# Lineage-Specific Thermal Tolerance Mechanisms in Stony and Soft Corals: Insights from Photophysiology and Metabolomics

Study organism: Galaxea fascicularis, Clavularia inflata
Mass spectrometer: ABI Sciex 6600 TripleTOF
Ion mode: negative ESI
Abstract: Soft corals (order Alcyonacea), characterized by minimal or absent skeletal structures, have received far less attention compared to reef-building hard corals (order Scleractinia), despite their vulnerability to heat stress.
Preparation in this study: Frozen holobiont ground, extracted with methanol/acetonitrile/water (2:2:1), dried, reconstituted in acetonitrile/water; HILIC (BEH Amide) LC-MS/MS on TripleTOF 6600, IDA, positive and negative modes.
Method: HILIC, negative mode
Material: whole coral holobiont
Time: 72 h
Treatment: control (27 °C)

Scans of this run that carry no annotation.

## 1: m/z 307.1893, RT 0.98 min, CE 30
57.0353:76
59.0151:47
69.0393:34
78.9175:24
83.0492:25
83.0556:18
95.0516:53
96.9597:13
113.0624:72
125.0600:83
129.0550:31
129.0876:92
143.0694:48
153.0885:100
181.1232:18
289.1750:46

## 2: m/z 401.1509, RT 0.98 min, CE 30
78.9179:3
80.9173:100
155.0697:2
365.2735:1

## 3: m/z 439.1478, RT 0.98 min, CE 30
78.9192:100
80.9170:9
126.0574:2

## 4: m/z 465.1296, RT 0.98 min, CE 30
78.9181:13
80.9170:100
258.0641:2
319.2253:1

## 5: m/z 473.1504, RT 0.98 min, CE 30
78.9190:100
80.9168:18
227.0139:2
255.2336:15

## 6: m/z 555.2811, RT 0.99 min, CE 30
225.0077:1
555.2843:100

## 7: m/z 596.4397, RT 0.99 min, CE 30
78.9537:1
80.9168:7
555.2885:23
555.3179:3
596.4448:100

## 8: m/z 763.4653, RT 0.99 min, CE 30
763.4681:100

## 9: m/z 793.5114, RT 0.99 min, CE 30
749.3445:1
763.4443:1
763.4781:3
793.5164:100

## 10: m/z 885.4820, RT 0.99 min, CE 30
791.5513:2
793.5113:3
811.5657:1
825.6765:1
885.4846:100

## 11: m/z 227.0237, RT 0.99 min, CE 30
79.9587:3
96.9615:100
227.0263:78

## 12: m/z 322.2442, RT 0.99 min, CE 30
78.9188:100
80.9199:57
127.0755:16
128.0772:16
137.1358:66
260.2509:45
304.2390:25

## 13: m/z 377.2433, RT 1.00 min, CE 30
78.9588:7
80.9174:1
95.0487:1
126.0562:2
139.1116:1
155.1097:1
177.1269:1
177.1378:1
241.2168:1
263.1681:1
327.2304:1
333.1603:1
377.2465:100

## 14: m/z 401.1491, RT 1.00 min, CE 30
78.9191:4
80.9172:100
349.2787:2
377.2320:1

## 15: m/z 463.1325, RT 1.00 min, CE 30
78.9193:100
80.9176:7
137.0595:1
258.0625:2

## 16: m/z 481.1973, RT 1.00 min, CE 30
78.9187:4
80.9173:100
301.2273:1
347.2567:3

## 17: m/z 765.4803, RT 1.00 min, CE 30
765.4823:100

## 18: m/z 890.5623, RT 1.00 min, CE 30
78.9186:6
80.9181:3
765.4867:16
792.0338:1
794.5458:2
794.5828:12
796.5685:4
796.5898:4
890.5677:100

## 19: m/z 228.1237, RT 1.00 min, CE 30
79.9585:3
82.0380:1
96.9613:100
97.9610:9
112.0526:1
184.1357:1

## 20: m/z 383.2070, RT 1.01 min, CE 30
57.0345:2
59.0151:1
69.0354:1
81.0334:2
85.0301:1
95.0499:2
97.0299:10
97.0671:1
98.0356:1
99.0444:1
99.0808:2
107.0484:2
111.0426:1
121.0660:1
137.0595:8
139.0773:1
141.0914:3
151.1113:2
161.0985:2
175.1104:1
259.2084:2
303.2629:3
347.2590:100
365.2738:13

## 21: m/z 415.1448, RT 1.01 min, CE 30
78.9190:100
80.9176:29
96.9581:1
257.2271:1
275.2345:1

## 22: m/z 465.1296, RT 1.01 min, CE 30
78.9198:5
80.9166:100

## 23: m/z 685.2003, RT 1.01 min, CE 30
78.9191:11
561.2474:100
561.3197:1
603.4373:1
605.2711:2
685.2061:46

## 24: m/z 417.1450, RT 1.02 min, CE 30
59.0131:1
78.9195:7
80.9169:100
227.0245:3
281.2507:2
339.1861:3

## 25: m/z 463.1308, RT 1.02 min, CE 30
61.9895:3
78.9192:100
80.9166:3
139.0818:1
227.1985:2
403.2044:1

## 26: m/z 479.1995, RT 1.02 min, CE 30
78.9192:100
80.9165:4
227.0215:2
347.2619:1

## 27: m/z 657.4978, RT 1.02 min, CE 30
140.0121:1
657.4968:100

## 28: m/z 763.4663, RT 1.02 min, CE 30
761.0366:1
763.4713:100

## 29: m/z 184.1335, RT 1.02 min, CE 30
80.9651:100

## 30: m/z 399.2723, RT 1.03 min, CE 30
61.9890:2
78.9186:9
80.9171:5
303.2637:1
347.2602:100
365.2671:14

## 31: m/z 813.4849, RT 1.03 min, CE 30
717.5105:1
717.5658:1
739.4874:2
739.5223:3
739.5477:1
750.5562:2
753.5604:2
810.9161:1
813.4811:100

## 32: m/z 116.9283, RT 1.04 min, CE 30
99.9257:100
116.9297:3

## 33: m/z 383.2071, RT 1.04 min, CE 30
43.0192:1
57.0345:2
59.0139:3
69.0339:2
81.0342:2
83.0510:2
84.0229:1
95.0496:4
97.0297:10
98.0369:1
99.0455:2
99.0831:4
107.0504:1
121.0637:1
133.0682:1
135.0801:1
137.0613:10
139.0778:2
141.0918:4
151.0747:1
151.1158:2
155.0707:1
161.1002:1
175.1115:2
329.2462:1
347.2590:100
347.2957:1
365.2715:8

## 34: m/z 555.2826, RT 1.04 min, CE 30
555.2847:100

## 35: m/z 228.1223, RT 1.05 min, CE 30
79.9570:1
96.9601:100
97.9627:10

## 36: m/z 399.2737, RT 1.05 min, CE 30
61.9877:3
78.9195:3
80.9177:2
347.2584:100
365.2667:11

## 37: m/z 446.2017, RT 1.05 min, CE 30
61.9889:100
78.9185:2
347.2792:1

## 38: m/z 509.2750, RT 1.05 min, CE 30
61.9864:7
78.9177:10
80.9153:11
85.0290:3
89.0215:8
97.0309:7
101.0267:9
113.0229:4
119.0362:6
143.0003:5
143.0266:11
149.1339:4
161.0415:5
161.0468:11
173.0029:2
175.1454:4
229.1988:57
253.0919:100
255.1721:3
255.2308:13
273.1871:47
281.2462:27
283.2553:9

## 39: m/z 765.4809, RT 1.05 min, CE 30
763.0438:1
765.4816:100

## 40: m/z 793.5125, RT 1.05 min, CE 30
765.4795:4
793.5172:100
